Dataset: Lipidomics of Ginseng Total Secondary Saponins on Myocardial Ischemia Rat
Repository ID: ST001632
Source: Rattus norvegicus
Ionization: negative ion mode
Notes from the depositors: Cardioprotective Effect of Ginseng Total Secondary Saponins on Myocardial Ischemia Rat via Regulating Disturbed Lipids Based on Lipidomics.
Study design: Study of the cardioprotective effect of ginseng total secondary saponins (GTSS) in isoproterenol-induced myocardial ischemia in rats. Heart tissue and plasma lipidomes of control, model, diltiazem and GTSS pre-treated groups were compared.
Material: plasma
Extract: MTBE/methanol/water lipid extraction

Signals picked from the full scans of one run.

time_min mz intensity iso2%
15.85 819.552 1.4e3 -
15.87 879.597 1.9e3 -
15.87 745.426 1.1e3 -
15.89 968.824 7.6e3 23
15.89 964.836 2.3e3 -
15.91 1046.840 2.9e3 -
15.91 979.825 2.6e3 -
15.92 995.842 3.5e3 -
15.92 942.807 2.9e3 -
15.98 951.680 1.5e3 -
16.00 844.565 2.2e3 -
16.03 836.568 1.7e3 -
16.03 540.331 1.4e3 -
16.05 600.390 3.3e3 -
16.11 954.853 5.8e3 -
16.11 568.363 2.5e3 -
16.11 998.878 1.7e3 -
16.12 928.836 2.9e3 -
16.12 505.333 2.5e3 -
16.14 1121.926 5.4e3 -
16.16 1004.868 4.3e3 -
16.16 995.841 3.7e3 -
16.16 744.424 3.1e3 -
16.16 828.570 2.4e3 -
16.16 742.500 2.3e3 -
16.18 969.827 5.2e3 -
16.18 1095.911 4.9e3 -
16.18 968.823 4.8e3 -
16.18 1046.840 3.0e3 -
16.20 992.869 2.7e3 -
16.20 627.410 2.2e3 -
16.22 952.836 1.3e4 21
16.22 717.478 1.3e3 -
16.23 602.388 1.8e3 -
16.23 979.825 1.1e3 -
16.25 956.823 2.9e3 -
16.29 870.549 2.7e3 -
16.29 804.563 9.0e2 -
16.33 966.664 1.3e3 -
16.34 886.555 2.5e3 -
16.38 954.853 3.1e3 -
16.40 836.568 1.9e3 -
16.43 928.837 2.0e3 -
16.43 418.293 1.5e3 -
16.47 610.419 2.4e3 -
16.47 805.581 2.1e3 -
16.47 748.570 2.0e3 -
16.47 955.854 1.4e3 -
16.47 837.570 1.3e3 -
16.49 942.852 4.0e3 -
16.49 879.598 2.0e3 -
16.49 966.663 1.5e3 -
16.53 956.824 2.7e3 -
16.53 828.571 2.6e3 -
16.54 490.433 2.5e3 -
16.54 713.456 1.3e3 -
16.56 970.839 1.1e4 27
16.56 997.858 1.1e4 -
16.56 1048.856 5.4e3 -
16.56 601.395 1.5e3 -
16.60 905.580 1.8e3 -
16.60 745.484 1.6e3 -
16.65 855.581 1.5e3 -
16.65 540.333 8.6e2 -
16.71 930.852 4.5e3 -
16.73 911.539 1.6e3 -
16.73 966.663 1.5e3 -
16.73 771.433 1.4e3 -
16.76 1125.947 2.6e3 -
16.76 748.568 1.2e3 -
16.78 858.681 2.5e3 -
16.80 1006.883 3.1e3 -
16.80 736.481 1.7e3 -
16.82 956.868 9.9e3 23
16.82 745.429 1.5e3 -
16.84 1123.941 9.7e3 -
16.85 844.565 1.7e3 -
16.87 970.839 7.8e3 -
16.87 997.858 5.6e3 -
16.87 1048.856 3.8e3 -
16.89 1097.925 5.7e3 -
16.89 980.838 4.0e3 -
16.89 856.600 2.1e3 -
16.89 804.565 1.8e3 -
16.94 836.568 1.8e3 -
16.94 418.294 1.2e3 -
17.00 830.564 2.0e3 -
17.00 860.696 1.9e3 -
17.02 895.552 1.7e3 -
17.04 792.495 2.1e3 -
17.04 760.514 1.8e3 -
17.05 745.427 1.7e3 -
17.05 855.661 1.7e3 -
17.05 941.641 1.6e3 -
17.07 930.852 2.7e3 -
17.13 918.853 2.6e3 -
17.13 602.387 1.4e3 -
17.18 994.884 9.5e3 23
17.20 879.598 1.6e3 -
17.22 1008.899 1.7e3 -
17.24 805.581 2.5e3 -
17.24 884.519 1.5e3 -
17.25 1111.940 2.7e3 -
17.25 413.279 1.2e3 -
17.27 941.638 1.5e3 -
17.29 826.513 1.3e3 -
17.29 1009.903 1.1e3 -
17.29 713.458 1.1e3 -
17.31 852.578 1.4e3 -
17.35 860.695 1.7e3 -
17.38 805.411 2.8e3 -
17.44 837.568 1.0e3 -
17.46 745.485 1.7e3 -
17.47 932.868 1.2e4 16
17.47 959.886 3.4e3 -
17.47 958.884 3.2e3 -
17.49 601.393 1.5e3 -
17.51 717.478 1.6e3 -
17.56 602.388 1.6e3 -
17.56 830.562 1.4e3 -
17.58 966.663 1.7e3 -
17.60 1125.956 6.9e3 27
17.71 418.293 9.3e2 -
17.76 855.580 2.2e3 -
17.78 946.882 2.1e3 -
17.78 717.478 1.8e3 -
17.82 932.868 4.1e3 -
17.82 830.563 1.7e3 -
17.84 898.581 2.1e3 -
17.87 836.567 2.1e3 -
17.87 941.638 1.9e3 -
17.91 762.514 1.6e3 -
17.97 505.333 2.4e3 -
18.04 859.693 3.0e3 -
18.06 905.579 2.3e3 -
18.06 951.679 1.8e3 -
18.09 601.394 1.3e3 -
18.11 922.582 2.1e3 -
18.15 851.565 2.1e3 -
18.15 828.582 1.9e3 -
18.18 610.419 2.7e3 -
18.18 792.533 1.0e3 -
18.20 960.899 3.3e3 -
18.20 762.517 1.6e3 -
18.20 628.414 1.1e3 -
18.22 736.481 2.5e3 -
18.24 941.639 2.4e3 -
18.24 836.568 1.7e3 -
18.26 898.580 1.9e3 -
18.29 895.552 1.7e3 -
18.35 781.462 2.1e3 -
18.42 858.681 1.9e3 -
18.44 826.535 1.1e3 -
18.49 870.549 2.2e3 -
18.51 851.565 2.4e3 -
18.53 413.279 1.5e3 -
18.55 792.494 1.9e3 -
18.57 960.899 2.0e3 -
18.64 744.423 2.4e3 -
18.68 804.565 1.4e3 -
18.73 922.582 2.7e3 -
18.73 805.582 1.5e3 -
18.80 855.659 1.7e3 -
18.89 602.388 2.0e3 -
18.89 781.462 1.5e3 -
18.91 745.484 1.6e3 -
18.95 413.279 1.5e3 -
18.97 736.481 2.7e3 -
18.97 601.393 1.3e3 -
19.02 555.304 2.1e3 -
19.02 855.581 1.7e3 -
19.02 713.456 1.2e3 -
19.04 856.599 1.5e3 -
19.15 905.579 2.4e3 -
19.15 602.388 1.7e3 -
19.24 895.555 1.3e3 -
19.24 860.696 1.1e3 -
19.28 600.391 4.5e3 -
19.28 805.410 2.7e3 -
19.30 856.599 1.6e3 -
19.30 804.562 1.4e3 -
19.35 966.664 2.1e3 -
19.37 905.580 2.4e3 -
19.44 418.294 1.8e3 -
19.48 804.579 3.7e3 -
19.48 745.484 1.8e3 -
19.48 895.553 1.6e3 -
19.51 886.555 2.2e3 -
19.53 855.661 1.9e3 -
19.53 879.597 1.8e3 -
19.53 923.586 1.6e3 -
19.53 826.532 1.2e3 -
19.55 792.495 2.4e3 -
19.62 898.581 1.7e3 -
19.62 748.570 1.7e3 -
19.75 870.549 2.2e3 -
19.81 830.563 1.4e3 -
19.82 736.481 2.4e3 -
19.82 941.639 1.8e3 -
19.84 836.568 2.6e3 -
19.84 792.495 1.3e3 -
19.86 602.388 1.1e3 -
19.90 856.598 1.3e3 -
19.97 762.515 1.7e3 -
20.04 855.581 1.6e3 -
20.10 830.564 2.3e3 -
20.10 856.599 2.0e3 -
20.15 713.457 1.3e3 -
20.17 851.565 2.4e3 -
20.17 941.640 2.1e3 -
20.21 568.363 2.1e3 -
20.22 744.424 1.5e3 -
20.22 828.582 1.1e3 -
20.30 895.552 1.8e3 -
20.30 855.660 1.6e3 -
20.32 805.580 1.5e3 -
20.35 886.555 2.1e3 -
20.35 884.518 1.6e3 -
20.37 717.477 1.7e3 -
20.41 816.533 1.2e3 -
20.41 723.480 6.8e2 -
20.44 951.680 1.6e3 -
20.44 555.303 1.5e3 -
20.46 413.279 1.2e3 -
20.46 713.457 1.2e3 -
20.48 836.544 1.2e3 -
20.50 627.409 3.7e3 -
20.50 870.549 1.6e3 -
20.52 898.581 2.1e3 -
20.53 747.567 3.1e3 -
20.55 830.563 2.3e3 -
20.55 895.552 1.8e3 -
20.55 781.461 9.3e2 -
20.57 505.333 2.3e3 -
20.66 602.387 1.6e3 -
20.70 879.596 1.8e3 -
20.74 828.570 4.2e3 -
20.74 905.580 2.8e3 -
20.74 568.363 2.1e3 -
20.81 505.333 1.9e3 -
20.81 819.551 1.2e3 -
20.83 740.469 7.2e2 -
20.86 829.581 7.2e2 -
20.90 898.580 2.0e3 -
20.92 941.640 2.0e3 -
20.94 602.388 1.6e3 -
20.95 792.534 1.6e3 -
20.99 610.419 3.1e3 -
20.99 870.549 1.7e3 -
21.01 805.580 2.3e3 -
21.01 601.394 1.4e3 -
21.03 856.598 2.5e3 -
21.04 744.424 2.0e3 -
21.12 555.303 1.6e3 -
21.12 413.279 1.3e3 -
21.14 505.333 1.7e3 -
21.17 713.457 2.2e3 -
21.19 923.586 1.2e3 -
21.21 830.563 1.4e3 -
21.21 628.413 1.2e3 -
21.26 884.519 1.8e3 -
21.28 745.484 1.8e3 -
21.34 792.495 1.4e3 -
21.35 851.564 2.1e3 -
21.39 859.692 2.3e3 -
21.41 744.424 1.8e3 -
21.43 505.333 1.9e3 -
21.48 762.514 1.2e3 -
21.52 725.511 3.6e3 -
21.54 816.533 1.4e3 -
21.57 736.481 2.6e3 -
21.57 413.279 1.6e3 -
21.65 855.661 1.4e3 -
21.66 742.500 3.5e3 -
21.70 951.680 2.0e3 -
21.70 858.680 1.5e3 -
21.72 744.423 1.6e3 -
21.72 836.553 9.8e2 -
21.76 886.554 2.8e3 -
21.76 830.563 1.9e3 -
21.79 922.583 1.9e3 -
21.83 856.599 1.8e3 -
21.86 859.693 1.6e3 -
21.88 717.478 1.4e3 -
21.92 505.333 2.0e3 -
21.94 713.456 1.7e3 -
21.94 745.485 1.3e3 -
21.96 568.363 1.8e3 -
21.97 858.680 1.4e3 -
21.99 855.582 2.1e3 -
22.01 951.678 1.5e3 -
22.03 905.579 2.8e3 -
22.03 836.567 2.0e3 -
22.05 851.565 2.0e3 -
22.05 601.394 1.8e3 -
22.14 966.664 2.3e3 -
22.21 792.495 1.6e3 -
22.23 884.519 9.6e2 -
22.30 505.334 2.3e3 -
22.36 555.304 1.5e3 -
22.37 748.569 1.2e3 -
22.41 856.598 1.8e3 -
22.43 879.597 1.5e3 -
22.45 568.363 1.8e3 -
22.50 792.532 1.7e3 -
22.52 601.394 1.6e3 -
22.58 856.598 2.4e3 -
22.59 895.552 1.6e3 -
22.59 781.462 1.2e3 -
22.63 858.680 2.1e3 -
22.68 855.661 1.4e3 -
22.70 837.568 8.0e2 -
22.72 805.411 1.5e3 -
22.74 895.551 2.1e3 -
22.74 922.582 2.0e3 -
22.81 828.582 9.6e2 -
22.83 870.549 2.4e3 -
22.83 966.664 2.0e3 -
22.83 855.581 1.9e3 -
22.83 839.598 1.7e3 -
22.87 736.480 1.3e3 -
22.92 805.580 2.0e3 -
22.96 836.568 3.1e3 -
22.96 855.664 1.5e3 -
22.99 792.531 9.3e2 -
23.01 413.279 8.8e2 -
23.09 792.493 1.8e3 -
23.14 879.596 1.7e3 -
23.14 898.581 1.2e3 -
23.25 859.692 2.1e3 -
23.25 844.564 1.8e3 -
23.29 602.387 1.5e3 -
23.29 781.463 1.3e3 -
23.30 413.279 1.1e3 -
23.32 677.499 1.9e3 -
23.34 745.485 2.0e3 -
23.40 895.554 1.7e3 -
23.41 951.680 2.1e3 -
23.41 568.363 1.7e3 -
23.45 717.478 1.1e3 -
23.47 884.519 1.6e3 -
23.50 828.581 1.2e3 -
23.52 856.598 1.6e3 -
23.52 879.598 1.1e3 -
23.65 839.597 1.4e3 -
23.65 413.279 1.3e3 -
23.71 922.582 1.5e3 -
23.72 745.485 1.6e3 -
23.74 858.680 2.1e3 -
23.74 830.567 1.4e3 -
23.89 895.550 1.6e3 -
